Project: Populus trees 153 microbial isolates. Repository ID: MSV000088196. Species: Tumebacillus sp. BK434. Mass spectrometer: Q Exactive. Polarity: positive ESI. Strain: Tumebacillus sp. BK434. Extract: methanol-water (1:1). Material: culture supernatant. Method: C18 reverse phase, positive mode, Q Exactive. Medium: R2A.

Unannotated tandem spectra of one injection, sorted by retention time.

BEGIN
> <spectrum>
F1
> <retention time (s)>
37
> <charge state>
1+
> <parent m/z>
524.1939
# mass/charge,rel. int.
251.151,100
416.197,93
416.298,36
303.112,20
234.124,15
352.198,15
398.186,11
417.200,10
252.154,8
166.061,7
334.188,7
110.071,6
223.156,6
313.097,5
381.160,5
156.077,5
END

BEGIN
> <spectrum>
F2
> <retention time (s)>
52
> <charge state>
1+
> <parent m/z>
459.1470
# mass/charge,rel. int.
375.105,100
405.115,15
280.067,14
376.108,13
423.126,8
186.059,8
441.136,7
234.080,7
186.076,5
297.094,5
310.148,5
198.058,4
END

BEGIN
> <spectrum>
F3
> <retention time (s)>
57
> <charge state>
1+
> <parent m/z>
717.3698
# mass/charge,rel. int.
673.379,100
674.382,25
656.352,23
617.353,6
657.355,5
251.151,4
END

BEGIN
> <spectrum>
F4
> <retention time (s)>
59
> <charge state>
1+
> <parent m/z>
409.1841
# mass/charge,rel. int.
188.071,100
325.140,91
205.097,27
235.108,26
311.160,21
373.161,16
281.150,12
326.143,10
156.077,8
247.129,8
201.124,8
355.150,8
247.144,7
146.060,7
150.055,7
229.119,6
189.074,6
263.103,6
293.150,6
132.102,5
187.108,4
212.092,4
147.077,4
136.076,4
194.045,4
END

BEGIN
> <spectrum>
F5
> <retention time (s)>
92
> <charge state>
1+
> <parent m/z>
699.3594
# mass/charge,rel. int.
655.368,100
656.371,23
333.204,11
596.320,8
638.341,7
289.119,5
274.155,5
465.225,5
599.343,5
END

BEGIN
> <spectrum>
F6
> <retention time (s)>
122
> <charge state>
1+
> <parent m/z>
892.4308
# mass/charge,rel. int.
784.432,100
442.241,41
785.435,25
766.421,7
443.243,5
767.410,4
END

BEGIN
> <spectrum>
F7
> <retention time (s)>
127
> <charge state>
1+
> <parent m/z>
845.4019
# mass/charge,rel. int.
630.358,100
765.390,26
735.380,25
783.400,19
631.360,19
716.358,15
736.383,7
801.410,7
766.394,6
784.403,6
END

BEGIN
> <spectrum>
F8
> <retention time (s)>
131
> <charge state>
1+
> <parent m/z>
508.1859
# mass/charge,rel. int.
400.188,100
336.190,29
401.191,14
382.178,8
300.099,6
188.035,6
265.117,4
END

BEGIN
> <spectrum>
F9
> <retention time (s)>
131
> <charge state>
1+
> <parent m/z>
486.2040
# mass/charge,rel. int.
166.053,100
185.165,28
293.163,27
378.206,22
213.160,22
265.122,13
321.158,7
275.106,4
END

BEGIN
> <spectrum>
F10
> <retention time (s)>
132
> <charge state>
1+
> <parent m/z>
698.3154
# mass/charge,rel. int.
329.150,100
303.134,15
330.153,12
204.098,11
275.103,10
122.060,9
247.108,9
318.182,9
489.198,5
532.240,5
470.239,4
186.087,4
218.118,4
END

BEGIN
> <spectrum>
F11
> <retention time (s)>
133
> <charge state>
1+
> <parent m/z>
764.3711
# mass/charge,rel. int.
656.373,100
442.241,65
657.376,23
638.363,10
443.244,8
425.214,4
END

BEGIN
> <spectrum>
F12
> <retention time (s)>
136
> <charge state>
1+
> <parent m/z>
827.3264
# mass/charge,rel. int.
277.086,100
358.143,83
215.139,67
376.154,44
484.152,36
337.117,35
487.186,28
259.075,25
309.121,13
211.108,12
166.053,10
453.181,10
483.191,9
229.118,9
404.150,9
201.123,8
209.092,8
359.147,7
118.086,7
260.059,7
455.194,7
195.076,7
505.196,7
485.155,6
213.088,6
441.198,6
386.138,6
216.143,6
END

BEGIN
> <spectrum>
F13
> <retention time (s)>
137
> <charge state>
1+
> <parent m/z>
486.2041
# mass/charge,rel. int.
166.053,100
245.113,62
185.165,29
293.163,27
213.160,23
378.206,23
265.122,12
321.158,8
147.077,7
243.134,5
197.129,5
130.050,5
261.091,5
275.106,4
END

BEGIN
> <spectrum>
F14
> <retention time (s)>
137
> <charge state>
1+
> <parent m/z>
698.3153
# mass/charge,rel. int.
329.150,100
303.134,15
330.154,12
204.098,11
122.060,10
275.103,10
318.182,10
247.108,8
489.199,6
218.118,5
470.240,5
532.240,4
186.087,4
END

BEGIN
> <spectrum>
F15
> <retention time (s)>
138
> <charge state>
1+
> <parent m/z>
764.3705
# mass/charge,rel. int.
656.373,100
442.241,56
657.376,23
638.364,9
443.244,6
425.215,5
END

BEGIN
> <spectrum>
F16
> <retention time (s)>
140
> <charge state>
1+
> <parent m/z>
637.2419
# mass/charge,rel. int.
251.151,100
529.244,49
382.191,34
234.124,18
416.160,14
530.246,10
252.154,10
166.061,9
223.155,8
511.233,7
110.071,7
357.177,6
494.207,6
426.145,6
187.108,5
383.195,5
279.102,5
269.107,4
END

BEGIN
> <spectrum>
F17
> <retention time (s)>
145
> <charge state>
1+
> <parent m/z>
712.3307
# mass/charge,rel. int.
329.150,100
337.116,16
303.134,15
289.118,12
330.153,11
122.060,11
218.114,10
261.124,10
318.182,8
261.091,8
309.121,7
205.097,5
174.124,5
546.256,4
346.176,4
END

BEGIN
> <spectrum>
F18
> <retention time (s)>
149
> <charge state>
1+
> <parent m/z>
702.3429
# mass/charge,rel. int.
658.353,100
659.355,21
428.189,20
545.268,16
411.163,15
640.342,9
630.358,9
299.147,7
317.157,6
527.257,5
282.120,4
END

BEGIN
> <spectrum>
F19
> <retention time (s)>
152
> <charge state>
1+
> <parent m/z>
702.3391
# mass/charge,rel. int.
658.353,100
659.356,25
428.189,20
411.163,16
545.268,15
640.342,10
630.357,10
317.158,7
527.257,6
299.147,6
215.139,6
393.152,5
END

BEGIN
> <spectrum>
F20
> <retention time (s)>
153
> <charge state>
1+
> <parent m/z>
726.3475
# mass/charge,rel. int.
329.150,100
303.134,28
232.129,11
122.060,11
275.139,11
330.154,10
205.097,7
318.182,7
188.140,5
346.176,5
560.272,5
218.118,5
189.087,4
143.118,4
516.281,4
517.230,4
172.061,4
END

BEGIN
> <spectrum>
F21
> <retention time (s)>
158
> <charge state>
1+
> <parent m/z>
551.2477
# mass/charge,rel. int.
288.203,100
551.247,64
175.119,30
357.225,16
279.146,15
385.220,12
271.177,9
289.207,9
349.140,7
158.093,7
368.194,6
307.141,5
156.113,4
END

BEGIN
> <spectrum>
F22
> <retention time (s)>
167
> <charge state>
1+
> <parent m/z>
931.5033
# mass/charge,rel. int.
442.241,100
931.501,89
425.216,12
443.245,7
914.475,6
370.258,6
211.156,5
END

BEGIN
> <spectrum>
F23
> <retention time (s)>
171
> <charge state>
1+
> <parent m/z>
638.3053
# mass/charge,rel. int.
279.098,100
392.182,70
199.181,32
215.139,21
136.076,19
227.176,17
247.129,15
251.103,15
234.080,11
364.187,11
311.143,10
393.185,10
280.101,9
229.118,9
341.153,8
459.261,8
339.138,8
346.177,8
293.150,7
233.092,7
555.285,6
369.148,6
342.203,5
277.121,4
350.135,4
477.271,4
553.270,4
438.205,4
END

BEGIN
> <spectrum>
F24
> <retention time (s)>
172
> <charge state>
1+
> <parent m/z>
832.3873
# mass/charge,rel. int.
278.114,100
406.173,96
423.199,84
221.092,69
295.141,63
229.119,24
505.239,21
725.315,19
522.268,19
293.112,18
460.219,16
238.119,15
228.135,14
101.071,11
200.140,11
520.241,10
407.176,10
211.108,10
357.178,10
504.257,10
186.088,9
183.113,9
405.189,9
424.204,9
281.088,8
339.167,8
707.306,8
477.247,8
END

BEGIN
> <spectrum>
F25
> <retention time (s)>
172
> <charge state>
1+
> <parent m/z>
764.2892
# mass/charge,rel. int.
150.092,100
399.130,48
327.145,32
151.095,7
400.133,6
548.213,4
371.135,4
END

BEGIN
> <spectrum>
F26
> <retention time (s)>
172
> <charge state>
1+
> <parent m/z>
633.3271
# mass/charge,rel. int.
229.155,100
334.140,42
120.081,28
219.113,10
191.118,9
377.182,6
230.159,6
300.192,5
335.144,5
405.177,5
END

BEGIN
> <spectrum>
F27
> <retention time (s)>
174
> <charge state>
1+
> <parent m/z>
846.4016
# mass/charge,rel. int.
420.188,100
309.156,76
292.130,52
264.135,48
437.215,42
281.161,26
221.092,19
421.190,14
392.194,14
228.135,13
536.283,13
200.140,13
293.113,13
474.236,12
229.119,12
357.178,11
491.261,9
310.159,9
520.239,8
326.183,8
236.140,8
183.113,7
193.097,7
101.071,6
211.108,6
339.167,5
519.256,5
238.119,5
END

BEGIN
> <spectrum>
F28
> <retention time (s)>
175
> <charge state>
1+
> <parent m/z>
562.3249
# mass/charge,rel. int.
217.119,100
247.144,36
219.150,18
316.187,9
279.134,6
129.102,6
229.155,5
120.081,5
218.122,4
END

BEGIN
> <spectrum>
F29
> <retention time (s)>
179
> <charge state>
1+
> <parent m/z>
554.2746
# mass/charge,rel. int.
470.233,100
311.143,32
339.138,22
500.243,20
471.236,19
234.080,16
341.154,14
198.059,9
221.092,8
278.114,7
359.164,7
375.195,7
323.143,6
216.106,6
369.148,5
132.102,5
482.233,4
357.185,4
387.159,4
END

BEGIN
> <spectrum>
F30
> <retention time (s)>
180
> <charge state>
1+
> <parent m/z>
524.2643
# mass/charge,rel. int.
227.176,100
128.107,44
255.171,44
185.165,28
311.197,24
213.160,22
249.127,18
263.176,12
150.059,10
237.160,10
198.113,8
293.186,7
209.165,7
228.179,7
291.171,6
230.139,5
404.222,4
END

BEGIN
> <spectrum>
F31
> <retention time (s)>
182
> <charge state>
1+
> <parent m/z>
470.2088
# mass/charge,rel. int.
185.165,100
213.160,83
293.163,51
321.158,12
150.058,10
194.094,9
249.127,7
186.168,7
214.163,7
212.105,6
294.166,5
END

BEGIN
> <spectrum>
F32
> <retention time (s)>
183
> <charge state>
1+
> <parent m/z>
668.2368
# mass/charge,rel. int.
247.121,100
185.165,53
293.150,33
227.067,32
392.122,32
491.191,31
168.102,18
151.076,16
321.182,14
307.033,14
311.197,14
211.084,13
339.192,13
293.186,11
213.160,11
176.995,11
402.239,10
259.112,10
265.131,9
216.124,9
252.110,9
291.171,9
432.249,6
234.134,6
450.260,6
248.125,5
263.176,5
150.059,5
END

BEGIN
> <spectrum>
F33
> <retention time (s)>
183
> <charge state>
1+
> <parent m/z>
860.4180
# mass/charge,rel. int.
420.188,100
309.156,71
292.129,59
437.215,49
306.145,46
264.134,43
221.092,38
235.108,35
281.161,26
323.172,25
323.135,23
293.113,21
243.134,20
451.194,16
392.221,16
238.119,15
488.250,15
295.141,13
533.271,13
214.155,12
242.150,12
392.192,12
451.231,11
215.139,11
421.191,10
434.203,10
550.300,10
326.182,10
END

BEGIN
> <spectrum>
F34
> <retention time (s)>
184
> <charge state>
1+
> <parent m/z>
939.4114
# mass/charge,rel. int.
213.160,100
293.163,87
321.158,73
185.165,58
362.212,20
294.167,6
249.127,6
214.163,5
194.094,5
212.105,5
384.195,4
150.059,4
END

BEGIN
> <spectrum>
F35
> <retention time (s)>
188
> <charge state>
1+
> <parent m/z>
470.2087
# mass/charge,rel. int.
185.165,100
213.160,83
293.163,53
321.158,12
150.058,10
194.094,9
249.127,7
186.168,6
212.105,6
214.163,6
294.166,4
END

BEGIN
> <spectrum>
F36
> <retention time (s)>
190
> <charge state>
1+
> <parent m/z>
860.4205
# mass/charge,rel. int.
309.156,100
292.130,98
420.188,97
221.092,56
437.215,55
306.146,53
264.135,53
463.158,50
235.108,49
481.169,41
293.114,31
281.161,30
323.172,29
277.094,28
214.155,19
242.150,19
197.129,17
295.176,16
243.135,16
550.300,16
534.258,15
451.231,14
392.193,14
293.160,14
238.119,13
533.272,13
101.071,13
421.191,12
END

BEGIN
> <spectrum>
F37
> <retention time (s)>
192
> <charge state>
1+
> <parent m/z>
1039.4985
# mass/charge,rel. int.
931.501,100
442.241,50
932.503,30
913.490,5
443.244,5
914.479,5
END

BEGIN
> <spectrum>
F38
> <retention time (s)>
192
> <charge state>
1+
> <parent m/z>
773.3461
# mass/charge,rel. int.
405.141,100
430.173,93
276.098,88
493.205,73
422.168,73
476.178,69
377.146,63
122.060,62
248.103,32
448.183,30
475.195,28
359.136,27
264.124,27
219.077,25
193.097,21
406.144,16
308.088,16
379.126,15
458.167,15
477.183,15
293.125,14
579.220,12
431.177,11
221.093,10
494.208,9
423.171,9
191.082,8
447.199,7
END

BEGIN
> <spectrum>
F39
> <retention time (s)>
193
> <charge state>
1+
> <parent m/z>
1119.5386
# mass/charge,rel. int.
904.489,100
1039.523,36
905.491,22
723.415,21
1057.528,19
990.486,15
1040.524,15
913.485,15
828.440,14
1009.507,14
442.241,12
858.446,10
1010.514,9
762.989,9
421.135,8
639.293,7
612.349,7
724.417,6
645.237,6
409.882,6
365.179,6
467.221,6
496.177,6
101.916,6
318.366,6
289.955,6
162.984,6
146.163,5
END

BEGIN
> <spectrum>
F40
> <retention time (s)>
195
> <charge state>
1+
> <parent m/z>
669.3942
# mass/charge,rel. int.
558.325,100
669.394,40
559.328,16
540.315,16
328.162,7
512.320,5
410.204,5
END

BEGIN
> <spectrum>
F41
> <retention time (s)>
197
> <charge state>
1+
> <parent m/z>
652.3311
# mass/charge,rel. int.
405.141,100
377.146,86
422.167,77
458.204,44
276.098,40
359.136,37
308.088,25
248.103,18
476.214,14
406.144,14
231.171,11
423.171,11
378.149,9
293.125,9
459.207,9
219.077,8
102.055,6
521.235,6
493.241,6
229.155,6
360.139,5
333.156,5
504.209,5
201.124,4
END

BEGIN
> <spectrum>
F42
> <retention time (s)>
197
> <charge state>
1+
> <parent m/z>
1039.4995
# mass/charge,rel. int.
931.501,100
442.241,45
932.504,28
913.489,6
443.244,4
END

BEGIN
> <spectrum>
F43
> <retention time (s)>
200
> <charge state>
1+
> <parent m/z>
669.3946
# mass/charge,rel. int.
558.326,100
669.395,39
559.328,16
540.315,15
122.059,8
328.162,7
512.320,6
410.204,4
427.231,4
END

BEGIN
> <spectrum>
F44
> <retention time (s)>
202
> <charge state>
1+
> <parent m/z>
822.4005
# mass/charge,rel. int.
514.262,100
778.410,43
515.265,13
442.278,13
417.245,11
779.413,11
496.252,10
679.341,7
399.235,7
760.400,7
661.331,4
416.262,4
END

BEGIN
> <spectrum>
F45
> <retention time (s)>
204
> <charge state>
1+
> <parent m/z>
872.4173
# mass/charge,rel. int.
293.161,100
321.156,82
449.215,14
243.134,10
432.188,9
268.129,9
562.299,8
294.165,8
293.114,7
242.150,7
534.257,7
276.135,6
197.129,6
371.193,6
322.160,5
225.124,5
304.130,5
214.155,4
353.182,4
215.139,4
END

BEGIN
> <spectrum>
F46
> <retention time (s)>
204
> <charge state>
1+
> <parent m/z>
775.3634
# mass/charge,rel. int.
379.125,100
250.083,82
396.152,70
193.061,43
267.109,32
122.060,32
432.188,26
264.124,25
378.142,22
477.210,19
221.129,18
351.130,16
210.088,16
380.129,13
222.088,10
495.220,9
397.157,8
478.193,7
450.199,6
449.214,6
251.086,6
281.150,5
333.120,5
249.124,5
152.071,5
239.114,5
467.225,5
130.086,5
END

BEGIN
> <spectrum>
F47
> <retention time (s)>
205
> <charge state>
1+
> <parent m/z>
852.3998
# mass/charge,rel. int.
455.178,100
554.246,43
326.135,35
255.098,26
437.168,20
456.181,11
409.173,10
264.123,9
267.098,9
298.140,8
122.060,8
526.252,7
396.141,7
308.125,7
196.061,7
553.262,6
555.250,6
508.242,5
237.088,4
END

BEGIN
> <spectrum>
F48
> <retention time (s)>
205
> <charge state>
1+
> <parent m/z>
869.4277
# mass/charge,rel. int.
455.178,100
554.246,56
326.135,32
437.168,21
255.098,17
456.181,12
555.250,9
264.124,8
409.173,8
834.389,8
396.141,8
508.241,7
526.252,7
536.236,6
553.263,5
572.257,5
298.140,5
267.098,5
308.125,5
122.060,4
196.061,4
703.295,4
END

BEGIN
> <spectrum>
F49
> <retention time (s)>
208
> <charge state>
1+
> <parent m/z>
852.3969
# mass/charge,rel. int.
455.178,100
554.246,41
326.135,33
437.167,24
255.098,23
264.123,11
660.276,11
456.182,9
526.251,8
396.141,8
122.060,8
298.140,7
555.249,7
508.242,7
196.061,7
409.173,7
308.125,6
267.098,6
553.264,6
END

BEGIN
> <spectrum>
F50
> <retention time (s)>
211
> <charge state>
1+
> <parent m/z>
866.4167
# mass/charge,rel. int.
469.194,100
340.151,38
568.262,32
269.114,30
661.280,19
451.183,19
264.124,10
470.196,10
423.188,10
322.140,8
662.282,8
210.077,7
540.267,7
281.114,7
122.060,6
660.277,6
569.265,6
522.257,5
567.279,5
410.157,5
550.252,5
251.103,4
453.162,4
341.155,4
312.155,4
END

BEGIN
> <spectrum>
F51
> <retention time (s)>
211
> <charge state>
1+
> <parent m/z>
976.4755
# mass/charge,rel. int.
932.485,100
751.411,46
933.488,30
640.342,24
428.189,21
510.231,11
411.163,10
752.414,9
612.348,9
527.256,8
723.417,6
914.475,6
707.421,4
904.486,4
658.352,4
734.385,4
END
